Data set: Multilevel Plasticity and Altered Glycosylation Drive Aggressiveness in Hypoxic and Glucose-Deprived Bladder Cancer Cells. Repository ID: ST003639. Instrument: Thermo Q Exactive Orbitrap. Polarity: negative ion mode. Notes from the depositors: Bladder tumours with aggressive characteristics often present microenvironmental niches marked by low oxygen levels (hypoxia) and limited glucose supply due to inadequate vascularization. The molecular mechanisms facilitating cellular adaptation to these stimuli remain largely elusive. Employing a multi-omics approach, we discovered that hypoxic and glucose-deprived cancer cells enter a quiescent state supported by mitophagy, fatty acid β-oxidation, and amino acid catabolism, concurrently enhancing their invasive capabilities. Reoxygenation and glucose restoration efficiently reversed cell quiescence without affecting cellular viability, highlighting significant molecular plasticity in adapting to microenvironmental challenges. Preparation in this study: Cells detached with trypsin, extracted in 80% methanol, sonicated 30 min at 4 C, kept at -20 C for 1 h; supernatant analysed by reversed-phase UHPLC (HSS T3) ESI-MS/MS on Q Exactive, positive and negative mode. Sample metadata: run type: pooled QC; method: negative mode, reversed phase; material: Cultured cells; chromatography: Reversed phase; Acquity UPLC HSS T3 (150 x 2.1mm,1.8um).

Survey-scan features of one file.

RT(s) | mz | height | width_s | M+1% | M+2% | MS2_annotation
451 | 132.8672 | 2.4e6 | 358 | - | - |
451 | 170.8329 | 9.8e5 | 150 | - | - |
454 | 160.8417 | 6.7e6 | 118 | - | - |
454 | 540.3327 | 1.6e6 | 7 | 28 | 6 |
458 | 277.1454 | 1.3e6 | 5 | 17 | - |
459 | 183.8481 | 8.2e5 | 113 | - | - |
461 | 134.8646 | 2.2e6 | 214 | - | - |
465 | 452.2800 | 1.5e6 | 7 | 24 | - |
467 | 162.8387 | 6.3e6 | 49 | - | - |
467 | 164.8358 | 1.9e6 | 122 | - | - |
469 | 283.2652 | 7.8e5 | 7 | 15 | - |
470 | 540.3326 | 4.9e6 | 7 | 29 | 5 |
473 | 478.2956 | 2.6e6 | 7 | 25 | - |
473 | 158.9781 | 2.1e6 | 17 | - | - |
475 | 239.0679 | 2.5e6 | 7 | 12 | - |
477 | 566.3484 | 2.9e6 | 7 | 30 | 6 |
481 | 388.1568 | 9.2e5 | 5 | 28 | - |
486 | 478.2955 | 2.5e6 | 7 | 24 | 4 |
487 | 233.1551 | 9.2e5 | 7 | 14 | - |
489 | 436.2848 | 3.5e6 | 7 | 23 | 2 |
491 | 566.3483 | 3.5e6 | 8 | 30 | 7 |
493 | 157.8716 | 9.7e5 | 85 | - | - |
495 | 250.1455 | 2.4e6 | 7 | 15 | - |
509 | 186.8640 | 1.7e6 | 63 | - | - |
509 | 213.8833 | 1.4e6 | 206 | - | - |
509 | 188.8611 | 1.1e6 | 124 | - | - |
509 | 225.9270 | 7.7e5 | 209 | - | - |
526 | 165.0405 | 2.6e6 | 5 | - | - |
526 | 199.1703 | 1.4e6 | 5 | 13 | - |
528 | 182.9884 | 1.2e7 | 143 | 3 | - | C3HF6O2-
533 | 130.9914 | 6.9e6 | 90 | - | - |
533 | 228.9945 | 2.5e6 | 184 | - | - | C4H3F6O4-
533 | 209.9492 | 1.5e6 | 47 | - | - |
537 | 250.1455 | 4.3e6 | 7 | 17 | - |
538 | 776.5481 | 8.9e5 | 128 | 49 | - |
545 | 480.3112 | 2.9e6 | 7 | 26 | 5 |
553 | 568.3640 | 1.1e6 | 8 | 31 | 5 |
555 | 169.8337 | 1.7e6 | 30 | - | - |
555 | 167.8363 | 1.3e6 | 69 | - | - |
559 | 171.8311 | 7.9e5 | 77 | - | - |
560 | 257.8199 | 8.0e5 | 26 | - | - |
561 | 255.8229 | 8.2e5 | 25 | - | - |
570 | 464.3161 | 1.2e6 | 8 | 23 | - |
570 | 199.8050 | 9.5e5 | 33 | - | - |
571 | 197.8079 | 2.0e6 | 33 | - | - |
571 | 195.8109 | 1.6e6 | 33 | - | - |
574 | 529.2825 | 8.1e5 | 4 | 34 | - |
583 | 301.2182 | 3.5e6 | 5 | 21 | - |
583 | 146.0102 | 2.0e6 | 178 | - | - |
595 | 239.0601 | 1.3e6 | 7 | - | - |
597 | 271.2288 | 2.4e6 | 8 | 16 | - |
597 | 161.9131 | 1.0e6 | 38 | - | - |
598 | 182.9884 | 9.9e6 | 49 | - | - | C3HF6O2-
600 | 227.2019 | 1.4e6 | 5 | 15 | - |
608 | 327.2340 | 1.3e7 | 5 | 25 | 3 |
608 | 146.0102 | 2.8e6 | 24 | - | - |
612 | 253.2180 | 2.9e6 | 11 | 17 | - |
617 | 134.8939 | 1.2e7 | 39 | - | - |
617 | 135.8940 | 1.3e6 | 43 | - | - |
617 | 144.9912 | 1.1e6 | 81 | - | - |
618 | 303.2339 | 9.9e6 | 5 | 22 | 2 |
621 | 161.9131 | 1.3e6 | 24 | - | - |
624 | 144.9912 | 1.5e6 | 7 | - | - |
625 | 329.2497 | 4.3e6 | 5 | 23 | 3 |
627 | 136.8910 | 5.5e6 | 49 | - | - |
627 | 279.2338 | 2.2e6 | 7 | 22 | - |
627 | 375.2764 | 1.4e6 | 7 | 22 | - |
627 | 132.8994 | 7.8e5 | 64 | - | - |
627 | 365.2475 | 7.5e5 | 4 | 20 | 33 |
640 | 578.3500 | 1.7e6 | 5 | 30 | - |
640 | 161.9131 | 1.6e6 | 25 | - | - |
648 | 118.0038 | 1.9e6 | 20 | - | - |
649 | 604.3658 | 1.4e6 | 5 | 33 | - |
652 | 265.1486 | 1.1e8 | 9 | 13 | 4 |
652 | 350.1265 | 1.5e6 | 9 | 15 | 5 |
653 | 245.9848 | 3.3e6 | 80 | 4 | - |
653 | 297.1538 | 1.5e6 | 17 | 17 | 5 |
655 | 305.2496 | 1.0e6 | 7 | 16 | - |
656 | 296.9823 | 9.7e5 | 79 | - | - |
661 | 255.2336 | 7.6e6 | 7 | 17 | - |
661 | 887.5191 | 3.6e6 | 12 | 49 | 42 |
661 | 199.0584 | 1.8e6 | 84 | 6 | - |
661 | 914.5384 | 9.6e5 | 12 | 55 | 18 |
663 | 136.8910 | 3.4e6 | 41 | - | - |
663 | 144.9912 | 2.7e6 | 41 | - | - |
663 | 161.9131 | 2.6e6 | 38 | - | - |
665 | 146.0102 | 1.5e7 | 33 | - | - |
665 | 141.9231 | 5.2e6 | 30 | - | - |
669 | 144.9912 | 2.8e6 | 7 | - | - |
670 | 134.8939 | 9.1e6 | 14 | - | - |
672 | 146.9652 | 1.2e7 | 126 | - | - |
672 | 281.2494 | 8.1e6 | 8 | 19 | 2 |
674 | 167.9313 | 7.4e5 | 55 | - | - |
676 | 146.0102 | 1.9e7 | 11 | - | - |
677 | 139.0063 | 2.0e6 | 24 | - | - |
680 | 112.9847 | 1.4e7 | 110 | - | - |
680 | 141.9231 | 7.8e6 | 14 | - | - |
680 | 82.9530 | 1.2e6 | 56 | - | - |
682 | 275.1696 | 8.6e5 | 8 | 14 | - |
684 | 130.9915 | 3.0e6 | 67 | - | - |
684 | 126.9282 | 9.2e5 | 29 | - | - |
688 | 139.0063 | 2.4e6 | 10 | - | - |
690 | 146.0102 | 3.0e7 | 14 | - | - |
690 | 144.9912 | 3.7e6 | 18 | - | - |
694 | 144.9912 | 4.1e6 | 14 | - | - |
694 | 180.8786 | 9.0e5 | 52 | - | - |
695 | 139.0063 | 2.8e6 | 6 | - | - |
695 | 147.0134 | 2.7e6 | 18 | 10 | - |
695 | 105.9595 | 2.2e6 | 50 | - | - |
695 | 135.9703 | 2.1e6 | 54 | 3 | - |
695 | 393.2791 | 1.6e6 | 5 | 18 | 35 |
695 | 156.9630 | 1.5e6 | 242 | - | - |
695 | 185.0215 | 1.5e6 | 38 | 8 | - |
695 | 403.3078 | 1.1e6 | 5 | 27 | - |
697 | 94.0036 | 4.0e6 | 34 | 4 | - |
697 | 178.8801 | 2.2e6 | 52 | - | - |
697 | 126.9282 | 1.4e6 | 13 | 6 | - |
697 | 93.0084 | 1.4e6 | 37 | 5 | 10 |
697 | 109.9330 | 7.9e5 | 30 | - | - |
698 | 118.0149 | 1.9e7 | 23 | 5 | - |
698 | 248.9738 | 1.8e7 | 34 | 2 | - |
698 | 141.9231 | 1.7e7 | 24 | 1 | 3 |
698 | 125.9280 | 1.2e7 | 31 | 1 | 3 |
698 | 118.0040 | 8.8e6 | 25 | 5 | - |
698 | 109.9987 | 3.6e6 | 44 | 3 | - |
698 | 162.0052 | 3.1e6 | 29 | 8 | - |
698 | 109.0034 | 2.4e6 | 38 | 5 | 11 |
698 | 121.9987 | 2.3e6 | 26 | - | - |
698 | 142.9233 | 2.0e6 | 30 | 8 | - |
698 | 99.9248 | 1.8e6 | 31 | - | - |
698 | 157.9181 | 1.3e6 | 33 | - | - |
698 | 149.9938 | 1.1e6 | 26 | 7 | - |
698 | 137.0097 | 8.7e5 | 47 | - | - |
698 | 139.9286 | 8.4e5 | 30 | - | - |
698 | 185.9817 | 7.9e5 | 29 | - | - |
698 | 286.9769 | 7.7e5 | 21 | 10 | - |
698 | 90.0087 | 7.2e5 | 30 | - | - |
699 | 146.0101 | 5.6e7 | 13 | - | - |
699 | 309.1751 | 4.7e6 | 8 | 16 | - |
699 | 139.0063 | 3.1e6 | 16 | 4 | - |
699 | 153.9916 | 2.5e6 | 24 | 4 | - |
699 | 147.0072 | 1.0e6 | 20 | - | - |
699 | 169.0152 | 8.2e5 | 17 | - | - |
699 | 170.0217 | 8.0e5 | 12 | - | - |
702 | 311.1697 | 5.8e6 | 21 | 18 | 4 |
704 | 134.8939 | 7.3e6 | 14 | - | - |
704 | 116.9277 | 4.5e6 | 294 | - | - |
710 | 134.8939 | 1.0e7 | 12 | - | - |
710 | 136.8910 | 3.3e6 | 55 | - | - |
710 | 135.8941 | 1.1e6 | 72 | 7 | 33 |
711 | 265.1487 | 3.8e6 | 25 | 13 | 4 |
711 | 115.9199 | 3.8e6 | 229 | - | - |
711 | 158.9749 | 2.1e6 | 18 | - | - |
715 | 353.2014 | 1.4e6 | 13 | - | - |
716 | 158.9113 | 1.5e6 | 22 | - | - |
718 | 325.1853 | 8.7e6 | 18 | 20 | 4 |
718 | 293.1802 | 5.2e6 | 14 | 15 | 4 |
721 | 141.9231 | 5.5e6 | 26 | - | - |
721 | 144.9912 | 3.9e6 | 5 | - | - |
723 | 125.9281 | 4.1e6 | 45 | - | - |
727 | 228.9945 | 9.5e5 | 228 | - | - | C4H3F6O4-
729 | 118.0039 | 1.9e6 | 37 | - | - |
731 | 79.9562 | 4.4e6 | 22 | - | - |
736 | 339.2009 | 6.1e6 | 17 | 20 | 4 |
740 | 337.2066 | 1.2e6 | 14 | 18 | - |
741 | 144.9912 | 4.7e6 | 21 | - | - |
741 | 158.9750 | 1.9e6 | 92 | - | - |
742 | 283.2651 | 1.6e7 | 7 | 19 | 2 |
742 | 134.8939 | 9.5e6 | 26 | - | - |
742 | 172.0392 | 7.7e5 | 227 | - | - |
742 | 154.0365 | 7.4e5 | 217 | - | - |
745 | 79.9562 | 6.7e6 | 12 | - | - |
745 | 135.9444 | 2.6e6 | 9 | - | - |
746 | 134.8939 | 7.3e6 | 18 | - | - |
750 | 79.9562 | 7.6e6 | 10 | - | - |
750 | 309.2809 | 1.1e6 | 8 | 23 | - |
750 | 509.2901 | 9.1e5 | 31 | 29 | 6 |
757 | 143.9009 | 2.2e7 | 22 | - | - |
757 | 175.8732 | 8.9e6 | 24 | - | - |
757 | 135.9444 | 5.8e6 | 13 | - | - |
757 | 144.9911 | 5.2e6 | 18 | - | - |
757 | 145.8967 | 3.1e6 | 24 | - | - |
757 | 95.9157 | 2.1e6 | 33 | - | - |
757 | 158.9113 | 1.8e6 | 41 | - | - |
757 | 177.8691 | 1.6e6 | 35 | - | - |
761 | 144.9087 | 2.1e6 | 20 | - | - |
761 | 169.9042 | 9.9e5 | 73 | - | - |
762 | 135.9444 | 7.3e6 | 21 | 3 | 41 |
762 | 256.8389 | 2.7e6 | 30 | - | - |
762 | 485.2841 | 1.0e6 | 25 | 30 | - |
763 | 146.0101 | 9.5e6 | 17 | - | - |
765 | 79.9562 | 9.9e6 | 7 | - | - |
767 | 118.0150 | 4.8e6 | 61 | - | - |
767 | 342.7653 | 1.1e6 | 33 | 7 | 30 |
769 | 134.8939 | 5.6e6 | 13 | - | - |
769 | 125.9281 | 3.6e6 | 30 | - | - |
770 | 144.9087 | 2.5e6 | 20 | - | - |
770 | 112.9364 | 1.0e6 | 43 | - | - |
770 | 599.5027 | 7.9e5 | 18 | 34 | 10 |
771 | 224.8664 | 1.5e7 | 37 | - | - |
771 | 226.8622 | 2.7e6 | 35 | - | - |
772 | 143.9009 | 2.7e7 | 18 | - | - |
772 | 79.9562 | 1.3e7 | 14 | - | - |
772 | 116.9277 | 8.8e6 | 177 | - | - |
772 | 144.9911 | 6.1e6 | 13 | - | - |
772 | 145.8967 | 3.8e6 | 20 | - | - |
772 | 158.9113 | 2.0e6 | 22 | - | - |
772 | 117.9278 | 9.6e5 | 227 | - | - |
779 | 144.9911 | 5.7e6 | 5 | - | - |
780 | 146.0102 | 8.6e6 | 7 | - | - |
780 | 146.9653 | 7.4e6 | 20 | - | - |
780 | 134.8939 | 5.3e6 | 7 | - | - |
780 | 141.9232 | 4.2e6 | 7 | - | - |
782 | 79.9562 | 6.4e6 | 9 | - | - |
782 | 160.9109 | 1.7e6 | 84 | - | - |
784 | 146.0102 | 9.0e6 | 17 | - | - |
784 | 144.9912 | 6.8e6 | 11 | 3 | - |
784 | 135.9444 | 4.1e6 | 11 | - | - |
784 | 175.8733 | 2.4e6 | 20 | - | - |
784 | 192.8939 | 2.1e6 | 38 | - | - |
784 | 111.9286 | 2.1e6 | 43 | - | - |
784 | 158.9113 | 1.9e6 | 8 | - | - |
786 | 134.8939 | 5.1e6 | 11 | - | - |
786 | 141.9231 | 4.3e6 | 11 | - | - |
786 | 123.0304 | 9.5e5 | 277 | - | - |
791 | 146.9653 | 9.9e6 | 11 | - | - |
796 | 144.9912 | 6.4e6 | 9 | 3 | - |
796 | 141.9231 | 4.2e6 | 19 | - | - |
796 | 160.9110 | 1.8e6 | 19 | - | - |
796 | 118.0039 | 1.6e6 | 37 | - | - |
803 | 146.9077 | 8.5e5 | 115 | - | - |
807 | 135.9444 | 3.8e6 | 17 | - | - |
808 | 146.9653 | 9.9e6 | 7 | - | - |
813 | 146.9077 | 8.0e5 | 7 | - | - |
816 | 134.8940 | 4.8e6 | 12 | - | - |
817 | 146.9653 | 1.1e7 | 12 | - | - |
817 | 141.9232 | 4.0e6 | 12 | - | - |
817 | 125.9281 | 3.1e6 | 30 | - | - |
819 | 146.0102 | 8.6e6 | 13 | - | - |
819 | 135.9444 | 4.5e6 | 13 | - | - |
819 | 160.9110 | 1.9e6 | 19 | - | - |
824 | 158.9750 | 1.7e6 | 16 | - | - |
825 | 135.9444 | 4.7e6 | 7 | - | - |
825 | 143.9009 | 2.8e6 | 119 | - | - |
825 | 160.9110 | 2.1e6 | 5 | - | - |
827 | 146.9653 | 1.1e7 | 5 | - | - |
827 | 146.0102 | 8.6e6 | 9 | - | - |
827 | 118.0150 | 4.3e6 | 107 | - | - |
827 | 141.9232 | 4.0e6 | 7 | - | - |
827 | 125.9281 | 3.2e6 | 7 | - | - |
827 | 158.9113 | 2.2e6 | 42 | - | - |
827 | 137.9399 | 1.9e6 | 80 | - | - |
827 | 118.0039 | 1.6e6 | 8 | - | - |
828 | 134.8940 | 4.5e6 | 7 | - | - |
833 | 134.8940 | 4.4e6 | 8 | - | - |
835 | 141.9232 | 3.9e6 | 8 | 1 | - |
839 | 125.9281 | 3.0e6 | 47 | - | - |
840 | 146.0102 | 8.4e6 | 12 | - | - |
840 | 118.0039 | 1.5e6 | 40 | - | - |
841 | 135.9444 | 4.4e6 | 5 | - | - |
841 | 141.9232 | 4.0e6 | 23 | - | - |
841 | 160.9110 | 2.0e6 | 32 | - | - |
841 | 158.9750 | 1.9e6 | 43 | - | - |
843 | 134.8939 | 4.3e6 | 7 | - | - |
843 | 857.5224 | 8.8e5 | 57 | 53 | 23 |
847 | 146.9078 | 9.8e5 | 7 | - | - |
849 | 146.9653 | 1.0e7 | 20 | - | - |
852 | 135.9444 | 3.9e6 | 32 | - | - |
857 | 146.0102 | 8.3e6 | 32 | - | - |
863 | 146.9653 | 1.0e7 | 16 | - | - |
864 | 134.8939 | 4.0e6 | 16 | - | - |
864 | 144.9912 | 4.0e6 | 16 | - | - |
867 | 146.9078 | 1.0e6 | 32 | - | - |
871 | 158.9113 | 2.2e6 | 48 | - | - |
871 | 160.9110 | 2.0e6 | 16 | - | - |
871 | 158.9750 | 1.8e6 | 5 | - | - |
871 | 883.5381 | 1.2e6 | 80 | - | - | C47H81O13P [M-H]-
876 | 158.9750 | 1.8e6 | 54 | - | - |
879 | 146.9653 | 1.0e7 | 12 | - | - |
879 | 134.8939 | 4.1e6 | 12 | - | - |
880 | 125.9281 | 2.8e6 | 5 | - | - |
881 | 158.9113 | 2.1e6 | 51 | - | - |
881 | 160.9110 | 1.9e6 | 7 | - | - |
881 | 118.0039 | 1.4e6 | 52 | - | - |
884 | 141.9231 | 3.7e6 | 31 | - | - |
887 | 116.9277 | 6.3e6 | 46 | - | - |
895 | 134.8939 | 3.9e6 | 19 | - | - |
896 | 146.9653 | 1.0e7 | 19 | - | - |
900 | 146.9078 | 1.0e6 | 21 | - | - |
904 | 465.3059 | 1.7e6 | 31 | 31 | 5 |
907 | 139.0063 | 1.3e6 | 9 | - | - |
911 | 146.9653 | 9.2e6 | 7 | - | - |
911 | 134.8939 | 3.2e6 | 7 | - | - |
915 | 146.0102 | 7.2e6 | 9 | - | - |
915 | 144.9912 | 3.7e6 | 17 | - | - |
916 | 134.8939 | 3.1e6 | 13 | - | - |
918 | 146.9653 | 9.9e6 | 5 | - | - |
920 | 146.0102 | 7.1e6 | 12 | - | - |
920 | 139.0064 | 1.3e6 | 17 | - | - |
920 | 701.5156 | 7.6e5 | 127 | 43 | 11 |
922 | 725.5158 | 7.6e5 | 176 | 43 | - |
924 | 146.9653 | 9.7e6 | 8 | - | - |
926 | 885.5532 | 1.0e6 | 166 | 53 | 18 |
930 | 248.9612 | 2.5e7 | 4 | - | - |
930 | 129.9751 | 7.0e6 | 5 | - | - |
930 | 114.9354 | 4.1e6 | 4 | - | - |
930 | 102.9559 | 2.3e6 | 5 | - | - |
930 | 116.9336 | 2.1e6 | 4 | - | - |
931 | 112.9848 | 5.1e7 | 5 | 2 | 4 |
931 | 242.9441 | 3.0e7 | 5 | 4 | - |
931 | 158.9781 | 2.8e7 | 5 | 2 | 14 |
931 | 146.9078 | 1.6e7 | 5 | - | - |
931 | 310.9321 | 1.6e7 | 5 | 6 | - |
931 | 378.9198 | 1.3e7 | 4 | 7 | - |
931 | 226.9663 | 1.1e7 | 4 | 12 | 13 |
931 | 123.9013 | 1.0e7 | 5 | - | - |
931 | 440.8904 | 9.5e6 | 5 | - | - |
931 | 288.9375 | 9.2e6 | 5 | 13 | 14 |
931 | 508.8779 | 6.6e6 | 4 | - | - |
931 | 362.9423 | 5.9e6 | 4 | - | - |
931 | 446.9075 | 5.9e6 | 4 | - | - |
931 | 294.9543 | 5.7e6 | 4 | 14 | 14 |
931 | 125.8993 | 5.6e6 | 5 | - | - |
931 | 155.8736 | 5.3e6 | 5 | - | - |
931 | 576.8658 | 4.0e6 | 4 | - | - |
931 | 178.8802 | 3.8e6 | 5 | - | - |
931 | 356.9253 | 3.7e6 | 5 | 20 | - |
931 | 393.8952 | 3.7e6 | 5 | - | - |
931 | 424.9131 | 3.4e6 | 4 | 19 | - |
931 | 159.9788 | 3.2e6 | 6 | 13 | - |
931 | 157.8716 | 3.2e6 | 5 | - | - |
931 | 492.9008 | 2.4e6 | 4 | - | - |
931 | 130.9829 | 2.0e6 | 6 | - | - |
931 | 644.8536 | 1.9e6 | 4 | - | - |
931 | 638.8363 | 1.9e6 | 5 | - | - |
931 | 180.8787 | 1.8e6 | 5 | - | - |
931 | 554.8714 | 1.4e6 | 4 | - | - |
931 | 127.8966 | 1.4e6 | 6 | - | - |
931 | 706.8240 | 1.2e6 | 4 | - | - |
931 | 418.8960 | 1.1e6 | 5 | - | - |
931 | 592.8389 | 9.9e5 | 6 | - | - |
931 | 342.7654 | 8.5e5 | 5 | - | - |
931 | 461.8832 | 8.3e5 | 4 | - | - |
931 | 159.8690 | 8.2e5 | 5 | - | - |
931 | 462.8804 | 7.9e5 | 7 | - | - |
932 | 174.9558 | 1.2e8 | 6 | 3 | 1 |
932 | 304.9152 | 2.2e7 | 5 | 6 | 1 |
932 | 189.9315 | 1.7e7 | 6 | 1 | 4 |
932 | 319.8906 | 1.1e7 | 5 | - | - |
932 | 145.9412 | 1.1e7 | 6 | 3 | 4 |
932 | 372.9028 | 8.3e6 | 5 | - | - |
932 | 146.9606 | 7.7e6 | 6 | 2 | - |
932 | 257.9198 | 4.8e6 | 6 | - | - |
932 | 96.9591 | 3.9e6 | 7 | - | - |
932 | 303.9130 | 3.6e6 | 5 | - | - |
932 | 387.8785 | 3.5e6 | 5 | - | - |
932 | 502.8611 | 3.3e6 | 5 | - | - |
932 | 394.8920 | 3.2e6 | 9 | - | - |
932 | 325.9076 | 3.0e6 | 6 | - | - |
932 | 570.8487 | 2.6e6 | 5 | - | - |
932 | 178.9488 | 2.6e6 | 6 | - | - |
932 | 334.8661 | 2.5e6 | 6 | - | - |
932 | 456.8630 | 2.4e6 | 7 | - | - |
932 | 109.0511 | 2.3e6 | 9 | - | - |
932 | 434.8735 | 2.2e6 | 5 | - | - |
932 | 455.8661 | 2.2e6 | 5 | - | - |
932 | 101.9510 | 1.8e6 | 6 | - | - |
932 | 518.8336 | 1.7e6 | 6 | - | - |
932 | 121.9123 | 1.7e6 | 5 | - | - |
932 | 517.8367 | 1.5e6 | 5 | - | - |
932 | 585.8245 | 1.4e6 | 4 | - | - |
932 | 524.8507 | 1.4e6 | 7 | - | - |
932 | 586.8216 | 1.4e6 | 6 | - | - |
932 | 89.9400 | 1.4e6 | 4 | - | - |
932 | 449.8491 | 1.3e6 | 5 | - | - |
932 | 523.8535 | 1.3e6 | 5 | - | - |
932 | 486.8837 | 1.2e6 | 5 | - | - |
932 | 275.9179 | 1.2e6 | 5 | - | - |
932 | 102.9224 | 1.2e6 | 6 | - | - |
932 | 182.0682 | 9.3e5 | 9 | - | - |
932 | 136.0622 | 8.3e5 | 9 | - | - |
932 | 308.9080 | 8.1e5 | 5 | - | - |
932 | 654.8096 | 7.9e5 | 5 | - | - |
932 | 118.9655 | 7.3e5 | 6 | - | - |
932 | 305.9107 | 7.2e5 | 6 | - | - |
933 | 320.8874 | 1.0e7 | 9 | 6 | 5 |
933 | 307.8680 | 3.9e6 | 9 | - | - |
933 | 388.8752 | 3.6e6 | 9 | - | - |
933 | 335.8630 | 2.7e6 | 6 | - | - |
933 | 98.9059 | 2.6e6 | 7 | - | - |
933 | 276.9147 | 2.4e6 | 10 | 24 | - |
933 | 450.8458 | 1.4e6 | 7 | - | - |
933 | 143.1072 | 1.3e6 | 12 | - | - |
933 | 306.8703 | 1.3e6 | 9 | - | - |
933 | 154.9324 | 1.1e6 | 5 | - | - |
933 | 533.8093 | 9.1e5 | 5 | - | - |
933 | 198.9227 | 8.6e5 | 5 | - | - |
933 | 471.8384 | 7.8e5 | 7 | - | - |
935 | 190.9284 | 2.5e7 | 10 | 3 | 2 |
935 | 146.9381 | 1.8e7 | 10 | 2 | 1 |
